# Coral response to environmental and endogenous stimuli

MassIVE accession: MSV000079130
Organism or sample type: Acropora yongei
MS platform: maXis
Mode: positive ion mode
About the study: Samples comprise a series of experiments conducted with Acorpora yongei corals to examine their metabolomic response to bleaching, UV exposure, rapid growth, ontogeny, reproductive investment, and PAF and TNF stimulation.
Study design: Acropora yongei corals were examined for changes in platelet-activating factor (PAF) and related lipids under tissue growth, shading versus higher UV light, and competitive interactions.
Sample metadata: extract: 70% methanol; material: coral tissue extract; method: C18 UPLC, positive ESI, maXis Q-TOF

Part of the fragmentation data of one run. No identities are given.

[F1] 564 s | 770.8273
158.961 <17> | 184.074 <75> | 200.953 <23> | 226.953 <100> | 242.936 <16> | 294.944 <29> | 296.861 <18> | 336.934 <17> | 362.929 <74> | 401.211 <18> | 403.286 <19> | 407.301 <16> | 413.261 <34> | 414.263 <17> | 416.859 <22> | 430.915 <51> | 484.375 <20> | 638.831 <16>

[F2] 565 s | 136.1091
91.047 <7> | 93.065 <6> | 95.077 <9> | 105.061 <7> | 106.066 <29> | 107.074 <5> | 115.055 <5> | 117.073 <4> | 117.998 <4> | 118.067 <4> | 120.082 <47> | 120.105 <4> | 121.090 <100> | 122.090 <6> | 122.888 <3> | 133.088 <4> | 134.097 <25>

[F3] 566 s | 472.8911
134.998 <16> | 158.959 <16> | 197.073 <15> | 200.953 <100> | 226.954 <18> | 249.160 <19> | 252.884 <16> | 265.958 <14> | 292.951 <15> | 310.166 <14> | 313.167 <18> | 372.181 <25> | 373.184 <20> | 407.316 <15> | 469.334 <17> | 470.387 <15> | 471.283 <18> | 471.317 <16>

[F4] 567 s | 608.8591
128.953 <14> | 157.092 <11> | 158.961 <9> | 161.070 <17> | 197.987 <11> | 199.011 <12> | 200.955 <100> | 226.954 <12> | 227.022 <9> | 242.948 <11> | 249.113 <11> | 269.863 <12> | 283.222 <15> | 310.881 <9> | 336.927 <12> | 391.279 <10> | 418.379 <13> | 582.875 <13>

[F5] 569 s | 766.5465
158.964 <11> | 184.075 <100> | 185.079 <11> | 200.956 <21> | 226.953 <21> | 269.170 <10> | 271.166 <11> | 282.901 <12> | 362.934 <19> | 393.285 <11> | 404.025 <13> | 404.919 <13> | 408.908 <12> | 418.933 <11> | 438.517 <12> | 442.100 <11> | 538.932 <10> | 764.500 <12>

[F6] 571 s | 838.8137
158.961 <19> | 200.958 <21> | 226.951 <49> | 238.907 <18> | 294.935 <32> | 335.950 <18> | 349.277 <17> | 362.927 <100> | 363.941 <18> | 367.175 <17> | 430.915 <98> | 482.211 <17> | 498.899 <40> | 500.919 <23> | 509.391 <17> | 563.402 <20> | 566.891 <30> | 704.861 <17>

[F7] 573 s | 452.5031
121.064 <100> | 128.953 <58> | 135.032 <83> | 140.961 <88> | 181.084 <60> | 195.063 <86> | 220.109 <69> | 230.054 <52> | 253.143 <89> | 256.306 <54> | 315.060 <55> | 351.221 <62> | 359.177 <68> | 371.159 <51> | 385.172 <77> | 435.326 <54> | 450.246 <74> | 450.537 <62>

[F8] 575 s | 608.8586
135.002 <29> | 158.967 <23> | 200.953 <100> | 201.959 <25> | 226.955 <22> | 238.907 <12> | 249.166 <13> | 250.934 <9> | 252.096 <11> | 255.231 <14> | 268.957 <19> | 336.928 <45> | 404.901 <10> | 446.811 <14> | 447.388 <10> | 559.423 <9> | 561.298 <9> | 567.340 <10>

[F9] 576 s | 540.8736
135.012 <20> | 158.968 <20> | 184.888 <17> | 197.985 <15> | 200.954 <100> | 201.950 <18> | 209.073 <15> | 243.947 <15> | 252.877 <22> | 290.873 <16> | 311.004 <13> | 348.910 <14> | 409.226 <13> | 438.296 <23> | 441.188 <13> | 442.849 <22> | 507.297 <17> | 538.592 <13>

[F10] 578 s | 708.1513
135.002 <50> | 158.970 <44> | 180.107 <44> | 200.951 <82> | 218.924 <49> | 226.954 <100> | 243.947 <48> | 267.126 <49> | 268.928 <46> | 294.932 <49> | 336.929 <44> | 341.106 <50> | 351.218 <44> | 378.916 <47> | 414.824 <49> | 502.881 <47> | 514.899 <45> | 519.883 <56>

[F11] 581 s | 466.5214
120.061 <72> | 129.990 <69> | 135.002 <98> | 137.131 <85> | 158.966 <100> | 200.956 <83> | 214.258 <89> | 226.957 <63> | 237.114 <69> | 249.110 <100> | 302.105 <94> | 335.128 <56> | 351.696 <74> | 363.316 <91> | 365.162 <67> | 397.297 <65> | 432.798 <81> | 464.523 <57>

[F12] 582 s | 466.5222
90.976 <68> | 107.967 <95> | 129.990 <88> | 137.066 <72> | 138.063 <98> | 150.127 <70> | 158.963 <93> | 169.982 <98> | 177.084 <100> | 226.953 <81> | 230.928 <67> | 242.281 <67> | 243.289 <74> | 270.321 <72> | 379.120 <84> | 413.258 <77> | 444.518 <75> | 464.269 <98>

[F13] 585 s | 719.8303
106.953 <22> | 123.060 <22> | 158.965 <20> | 174.953 <19> | 200.949 <21> | 226.954 <100> | 242.923 <33> | 270.973 <19> | 294.943 <21> | 305.175 <19> | 310.930 <27> | 311.935 <18> | 328.872 <21> | 363.946 <19> | 380.951 <21> | 381.286 <28> | 447.900 <46> | 650.960 <21>

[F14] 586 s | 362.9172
90.978 <26> | 104.983 <26> | 158.965 <100> | 161.022 <23> | 162.833 <10> | 179.142 <31> | 223.051 <17> | 226.957 <29> | 227.868 <9> | 230.064 <24> | 232.060 <31> | 240.050 <18> | 251.048 <21> | 260.234 <8> | 345.243 <25> | 359.366 <9> | 361.254 <23> | 361.364 <20>

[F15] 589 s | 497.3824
158.964 <100> | 159.963 <8> | 163.069 <7> | 171.073 <7> | 173.081 <6> | 211.101 <6> | 226.953 <39> | 249.169 <6> | 261.137 <7> | 270.857 <6> | 306.155 <6> | 310.871 <6> | 325.804 <8> | 355.250 <6> | 455.303 <19> | 479.437 <6> | 494.566 <6> | 495.566 <8>

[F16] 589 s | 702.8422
120.989 <8> | 135.002 <7> | 158.964 <23> | 197.120 <7> | 216.941 <9> | 226.951 <100> | 227.956 <10> | 228.956 <8> | 294.940 <27> | 315.908 <8> | 334.268 <7> | 362.924 <25> | 393.284 <7> | 423.171 <7> | 430.920 <13> | 431.973 <9> | 443.301 <7> | 643.485 <9>

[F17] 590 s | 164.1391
91.052 <8> | 94.071 <9> | 107.074 <9> | 108.079 <8> | 108.931 <8> | 119.070 <8> | 120.080 <36> | 121.089 <8> | 133.078 <8> | 134.097 <70> | 135.104 <100> | 136.111 <17> | 137.108 <11> | 146.096 <17> | 147.082 <12> | 148.113 <21> | 149.121 <42> | 162.127 <9>

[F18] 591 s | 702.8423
158.964 <11> | 226.953 <100> | 236.186 <7> | 251.164 <8> | 294.937 <17> | 345.886 <6> | 362.927 <30> | 363.854 <8> | 364.940 <6> | 417.325 <6> | 420.886 <6> | 430.920 <9> | 473.828 <7> | 497.402 <8> | 498.402 <6> | 545.442 <6> | 667.539 <6> | 702.851 <6>

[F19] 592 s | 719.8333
123.042 <19> | 158.967 <29> | 200.955 <17> | 226.951 <100> | 227.965 <17> | 242.937 <20> | 268.850 <18> | 275.902 <17> | 310.925 <45> | 336.929 <20> | 341.007 <22> | 378.913 <51> | 381.291 <17> | 385.259 <18> | 400.915 <19> | 532.447 <17> | 582.904 <17> | 717.601 <17>

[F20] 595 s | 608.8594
106.956 <20> | 160.979 <15> | 184.901 <13> | 200.952 <100> | 201.961 <20> | 226.951 <50> | 245.077 <12> | 255.933 <12> | 268.093 <12> | 270.972 <14> | 287.194 <12> | 294.864 <13> | 336.930 <22> | 363.292 <12> | 457.304 <12> | 465.362 <15> | 605.376 <13> | 606.429 <17>

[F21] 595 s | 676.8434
157.084 <17> | 158.965 <20> | 200.954 <52> | 226.952 <53> | 257.071 <17> | 270.981 <29> | 317.931 <26> | 336.926 <78> | 404.913 <100> | 406.960 <18> | 418.911 <18> | 466.529 <27> | 472.904 <59> | 540.886 <24> | 608.391 <22> | 608.885 <19> | 642.914 <22> | 651.867 <18>

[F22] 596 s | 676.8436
158.959 <14> | 200.953 <100> | 226.948 <37> | 235.135 <16> | 265.960 <28> | 332.941 <14> | 336.933 <73> | 352.879 <14> | 362.932 <14> | 378.898 <16> | 381.296 <13> | 398.246 <16> | 404.907 <16> | 430.898 <15> | 446.891 <14> | 469.328 <14> | 517.404 <16> | 645.430 <13>

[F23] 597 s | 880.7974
158.963 <16> | 226.954 <100> | 265.101 <18> | 268.958 <14> | 270.975 <14> | 308.891 <14> | 310.923 <19> | 404.920 <29> | 405.927 <15> | 437.896 <15> | 472.899 <36> | 492.121 <15> | 540.836 <16> | 540.895 <19> | 608.887 <26> | 610.912 <15> | 811.572 <15> | 838.904 <14>

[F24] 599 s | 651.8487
115.844 <11> | 158.964 <21> | 200.954 <15> | 215.995 <9> | 226.952 <100> | 243.942 <26> | 291.191 <9> | 297.165 <12> | 310.934 <10> | 326.918 <10> | 342.873 <10> | 382.864 <10> | 387.136 <10> | 393.217 <10> | 463.882 <11> | 474.829 <10> | 546.479 <11> | 648.462 <11>

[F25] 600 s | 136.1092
79.091 <5> | 94.066 <8> | 95.086 <3> | 104.054 <4> | 106.065 <23> | 107.075 <5> | 107.087 <10> | 108.074 <5> | 117.069 <3> | 118.067 <4> | 119.059 <4> | 119.079 <4> | 120.081 <62> | 121.089 <100> | 122.093 <19> | 123.091 <4> | 134.096 <22> | 136.112 <46>

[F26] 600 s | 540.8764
107.965 <14> | 113.057 <11> | 132.989 <12> | 135.006 <10> | 158.963 <37> | 198.954 <10> | 200.952 <100> | 226.955 <22> | 238.122 <9> | 242.928 <9> | 267.051 <12> | 267.871 <13> | 269.816 <9> | 270.975 <15> | 378.909 <12> | 502.389 <9> | 507.294 <13> | 507.804 <12>

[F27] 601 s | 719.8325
123.038 <18> | 163.043 <20> | 174.950 <20> | 226.950 <100> | 242.928 <39> | 243.940 <35> | 259.957 <19> | 312.064 <24> | 327.051 <19> | 362.922 <29> | 378.946 <20> | 381.042 <21> | 466.877 <19> | 473.895 <20> | 532.885 <21> | 540.874 <19> | 599.839 <20> | 714.860 <25>

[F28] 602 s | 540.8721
90.984 <17> | 129.985 <12> | 132.959 <12> | 132.984 <12> | 135.004 <16> | 172.121 <18> | 177.163 <17> | 197.981 <29> | 200.953 <100> | 271.093 <19> | 310.944 <17> | 320.869 <15> | 345.235 <13> | 353.220 <15> | 497.345 <13> | 507.296 <15> | 538.349 <17> | 539.319 <16>

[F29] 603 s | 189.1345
101.965 <17> | 134.096 <100> | 135.103 <17> | 136.103 <5> | 144.078 <17> | 148.109 <13> | 149.120 <57> | 172.114 <14> | 173.106 <19> | 174.122 <19> | 175.090 <22>

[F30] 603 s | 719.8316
158.965 <27> | 226.952 <100> | 227.967 <17> | 242.942 <20> | 243.945 <35> | 298.869 <17> | 310.927 <20> | 362.934 <28> | 378.829 <16> | 378.920 <30> | 379.924 <27> | 404.906 <31> | 446.908 <24> | 447.906 <29> | 490.266 <17> | 514.313 <16> | 535.800 <16> | 545.173 <19>

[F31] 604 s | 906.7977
135.002 <10> | 200.954 <10> | 226.953 <49> | 243.935 <10> | 294.952 <14> | 311.288 <11> | 333.947 <11> | 362.930 <40> | 412.868 <10> | 430.914 <100> | 431.909 <17> | 431.940 <10> | 432.850 <11> | 460.925 <11> | 498.899 <51> | 499.897 <17> | 566.894 <26> | 634.879 <11>

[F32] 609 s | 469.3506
129.989 <32> | 132.989 <9> | 158.963 <13> | 159.963 <17> | 198.982 <14> | 200.953 <30> | 219.959 <14> | 237.969 <10> | 263.115 <11> | 323.208 <16> | 357.233 <12> | 414.824 <11> | 431.278 <15> | 465.181 <10> | 466.538 <73> | 467.364 <9> | 467.538 <100> | 467.795 <11>

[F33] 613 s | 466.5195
101.061 <51> | 107.965 <33> | 123.045 <46> | 128.951 <45> | 135.007 <53> | 158.966 <96> | 197.974 <100> | 219.139 <35> | 226.950 <35> | 238.142 <48> | 266.867 <50> | 273.188 <39> | 351.181 <34> | 355.093 <46> | 381.196 <48> | 397.249 <33> | 408.204 <34> | 447.338 <46>

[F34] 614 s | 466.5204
129.987 <86> | 137.056 <70> | 175.957 <74> | 184.071 <65> | 197.981 <100> | 226.954 <72> | 226.989 <93> | 229.129 <66> | 235.144 <59> | 251.158 <59> | 258.177 <76> | 311.123 <58> | 331.030 <59> | 353.197 <70> | 372.871 <77> | 399.218 <59> | 435.234 <85> | 464.302 <77>

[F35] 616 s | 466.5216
129.984 <59> | 135.001 <72> | 158.963 <100> | 159.965 <87> | 201.099 <60> | 226.951 <82> | 238.034 <60> | 243.941 <62> | 329.175 <54> | 332.247 <51> | 378.910 <76> | 382.085 <87> | 385.169 <88> | 394.212 <56> | 405.197 <65> | 407.195 <54> | 434.102 <60> | 464.306 <63>

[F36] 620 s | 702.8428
158.966 <13> | 201.956 <5> | 226.953 <100> | 244.978 <6> | 265.968 <5> | 278.183 <6> | 294.943 <12> | 302.171 <5> | 315.994 <4> | 321.230 <5> | 359.212 <4> | 362.928 <20> | 364.926 <5> | 430.838 <5> | 430.916 <9> | 451.148 <4> | 485.795 <5> | 569.463 <6>

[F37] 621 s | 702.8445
158.970 <7> | 174.946 <6> | 181.083 <6> | 200.956 <5> | 226.954 <100> | 227.970 <7> | 228.959 <6> | 294.940 <25> | 296.944 <5> | 356.803 <5> | 362.934 <20> | 416.872 <5> | 421.922 <5> | 430.843 <5> | 430.915 <12> | 475.270 <5> | 635.442 <6> | 643.514 <7>

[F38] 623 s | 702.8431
158.965 <24> | 226.954 <100> | 227.955 <11> | 265.963 <12> | 294.944 <15> | 308.896 <8> | 355.225 <8> | 362.865 <7> | 362.928 <31> | 363.936 <10> | 371.269 <7> | 430.915 <14> | 488.889 <10> | 545.886 <8> | 569.389 <7> | 645.524 <7> | 656.834 <8> | 699.570 <7>

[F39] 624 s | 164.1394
91.054 <7> | 93.059 <7> | 106.069 <6> | 107.073 <6> | 108.076 <7> | 117.057 <6> | 118.065 <5> | 119.060 <5> | 119.077 <7> | 120.082 <17> | 121.085 <15> | 134.097 <78> | 135.104 <100> | 136.109 <8> | 147.085 <9> | 148.111 <22> | 149.087 <6> | 149.122 <28>

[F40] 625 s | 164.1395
91.063 <7> | 93.068 <6> | 106.066 <6> | 107.072 <7> | 110.101 <7> | 118.065 <7> | 120.081 <25> | 121.089 <17> | 122.101 <7> | 133.085 <7> | 134.097 <53> | 135.105 <100> | 136.109 <14> | 148.115 <9> | 149.121 <33> | 150.124 <7> | 162.130 <13> | 164.143 <13>

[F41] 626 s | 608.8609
120.993 <7> | 129.992 <11> | 135.003 <14> | 158.965 <23> | 200.952 <100> | 219.098 <8> | 226.953 <21> | 236.128 <9> | 242.008 <8> | 242.925 <9> | 265.968 <11> | 270.979 <8> | 283.262 <13> | 334.963 <7> | 336.923 <15> | 378.925 <8> | 398.964 <7> | 606.426 <14>

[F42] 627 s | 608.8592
200.953 <79> | 226.949 <95> | 227.956 <16> | 265.970 <16> | 270.976 <51> | 283.269 <17> | 336.926 <100> | 341.190 <17> | 351.244 <17> | 362.147 <17> | 362.926 <25> | 404.918 <55> | 406.945 <16> | 418.219 <19> | 430.919 <17> | 447.905 <49> | 472.914 <26> | 607.306 <16>

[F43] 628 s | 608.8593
90.976 <7> | 135.000 <9> | 158.965 <9> | 161.022 <9> | 197.982 <11> | 200.953 <100> | 201.955 <7> | 203.032 <9> | 207.216 <10> | 226.954 <22> | 239.966 <7> | 266.967 <10> | 268.960 <8> | 283.273 <8> | 284.265 <7> | 336.926 <20> | 351.230 <12> | 605.906 <9>

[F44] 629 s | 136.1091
72.924 <3> | 91.056 <3> | 92.056 <4> | 93.070 <11> | 94.066 <3> | 104.052 <4> | 106.066 <23> | 107.070 <7> | 108.082 <6> | 109.010 <3> | 115.053 <6> | 120.081 <55> | 121.000 <4> | 121.089 <100> | 122.093 <10> | 132.081 <6> | 134.097 <25> | 136.112 <39>

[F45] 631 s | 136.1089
91.055 <3> | 93.074 <3> | 95.085 <3> | 105.054 <6> | 106.067 <16> | 107.066 <3> | 108.071 <3> | 109.084 <3> | 118.064 <4> | 119.073 <4> | 120.081 <44> | 121.048 <3> | 121.089 <100> | 122.091 <8> | 132.079 <3> | 133.087 <3> | 134.097 <11> | 136.112 <20>

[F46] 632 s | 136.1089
93.075 <3> | 94.066 <4> | 95.080 <3> | 104.053 <2> | 105.060 <5> | 106.066 <18> | 107.070 <5> | 108.091 <3> | 118.066 <6> | 119.073 <4> | 120.081 <29> | 121.048 <2> | 121.089 <100> | 122.093 <9> | 124.080 <2> | 132.081 <4> | 134.098 <10> | 136.113 <28>

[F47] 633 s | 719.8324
135.003 <15> | 158.964 <22> | 174.949 <14> | 200.957 <28> | 201.952 <14> | 226.952 <100> | 227.956 <15> | 243.940 <23> | 281.136 <14> | 294.944 <25> | 336.927 <14> | 363.930 <16> | 379.932 <15> | 446.929 <16> | 447.906 <13> | 448.956 <13> | 498.889 <14> | 607.808 <18>

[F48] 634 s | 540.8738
129.990 <10> | 132.991 <12> | 197.982 <18> | 200.954 <100> | 226.954 <24> | 227.959 <12> | 243.945 <11> | 251.124 <10> | 252.877 <10> | 265.961 <11> | 266.165 <14> | 269.935 <11> | 307.117 <12> | 312.878 <10> | 336.944 <12> | 539.191 <14> | 539.256 <10> | 539.316 <21>

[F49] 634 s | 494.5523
103.075 <65> | 111.117 <56> | 133.021 <76> | 158.962 <100> | 193.120 <56> | 209.071 <48> | 235.063 <64> | 242.845 <53> | 318.798 <45> | 379.244 <47> | 393.198 <49> | 436.249 <48> | 438.247 <55> | 445.383 <53> | 456.310 <48> | 459.927 <50> | 463.227 <56> | 492.569 <52>

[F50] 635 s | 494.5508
137.058 <51> | 191.064 <72> | 193.083 <70> | 200.948 <79> | 201.870 <62> | 207.100 <49> | 216.920 <63> | 226.951 <70> | 241.102 <79> | 252.873 <96> | 258.883 <58> | 270.308 <65> | 292.027 <59> | 318.790 <49> | 357.127 <100> | 381.291 <61> | 470.329 <65> | 477.303 <51>

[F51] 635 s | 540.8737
123.042 <21> | 129.985 <33> | 135.003 <27> | 158.966 <12> | 195.060 <13> | 200.951 <100> | 201.961 <15> | 226.949 <28> | 252.873 <14> | 265.953 <14> | 294.983 <19> | 333.154 <13> | 381.781 <20> | 438.216 <16> | 470.367 <12> | 471.339 <13> | 502.497 <12> | 537.402 <14>

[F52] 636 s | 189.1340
108.107 <10> | 120.082 <17> | 134.097 <100> | 135.103 <20> | 146.095 <16> | 148.106 <17> | 149.121 <33> | 150.125 <16> | 158.095 <10> | 160.111 <15> | 170.223 <6> | 173.112 <14> | 174.114 <16>

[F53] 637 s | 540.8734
128.952 <10> | 129.991 <13> | 135.003 <10> | 150.128 <11> | 158.964 <12> | 177.091 <14> | 184.979 <9> | 200.952 <100> | 226.958 <12> | 268.934 <13> | 277.109 <13> | 311.140 <9> | 406.178 <9> | 471.390 <10> | 491.114 <10> | 500.357 <9> | 523.982 <13> | 538.615 <10>

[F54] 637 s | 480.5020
135.043 <65> | 137.033 <74> | 194.094 <100> | 200.949 <89> | 216.914 <56> | 231.057 <69> | 274.194 <72> | 287.143 <51> | 288.156 <60> | 302.855 <56> | 325.056 <53> | 334.863 <76> | 383.303 <51> | 387.072 <60> | 415.253 <55> | 420.329 <49> | 420.856 <50> | 477.254 <58>

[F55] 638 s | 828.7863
131.070 <19> | 135.002 <19> | 200.951 <17> | 218.924 <17> | 226.952 <100> | 247.960 <16> | 336.921 <17> | 352.900 <20> | 362.921 <28> | 364.377 <18> | 387.229 <16> | 404.948 <17> | 420.886 <31> | 430.920 <22> | 461.881 <17> | 488.885 <25> | 489.871 <18> | 556.858 <33>

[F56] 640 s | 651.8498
137.058 <13> | 158.966 <16> | 195.099 <13> | 207.218 <12> | 208.943 <12> | 226.952 <100> | 242.926 <29> | 243.941 <29> | 244.930 <13> | 267.093 <13> | 275.167 <12> | 310.924 <16> | 327.220 <14> | 336.915 <21> | 362.919 <13> | 362.946 <12> | 418.853 <12> | 493.193 <13>

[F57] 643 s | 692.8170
200.950 <42> | 216.922 <30> | 226.953 <100> | 260.966 <20> | 268.941 <23> | 269.130 <17> | 284.915 <17> | 294.945 <16> | 307.273 <21> | 311.010 <17> | 333.947 <17> | 352.900 <32> | 352.954 <16> | 367.297 <18> | 420.890 <23> | 440.907 <17> | 473.013 <17> | 573.475 <17>

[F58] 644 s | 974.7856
158.965 <40> | 226.952 <66> | 242.931 <21> | 294.931 <38> | 304.124 <17> | 362.928 <67> | 363.936 <22> | 363.966 <19> | 430.911 <75> | 431.903 <20> | 498.900 <100> | 499.897 <30> | 566.885 <59> | 633.746 <17> | 634.875 <31> | 770.853 <17> | 790.219 <17> | 947.916 <17>

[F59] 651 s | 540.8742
129.989 <14> | 137.059 <16> | 158.961 <26> | 200.954 <100> | 208.950 <10> | 226.949 <13> | 239.967 <11> | 265.965 <14> | 268.969 <11> | 273.143 <12> | 283.900 <11> | 291.159 <11> | 292.124 <11> | 315.903 <12> | 366.906 <13> | 374.940 <13> | 385.175 <16> | 408.169 <14>

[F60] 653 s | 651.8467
135.008 <9> | 200.951 <13> | 226.951 <100> | 268.968 <10> | 270.982 <21> | 287.205 <9> | 311.930 <9> | 336.923 <18> | 353.112 <10> | 439.255 <9> | 453.322 <10> | 512.780 <10> | 524.883 <10> | 578.904 <14> | 581.468 <10> | 583.894 <9> | 648.423 <11> | 649.456 <20>
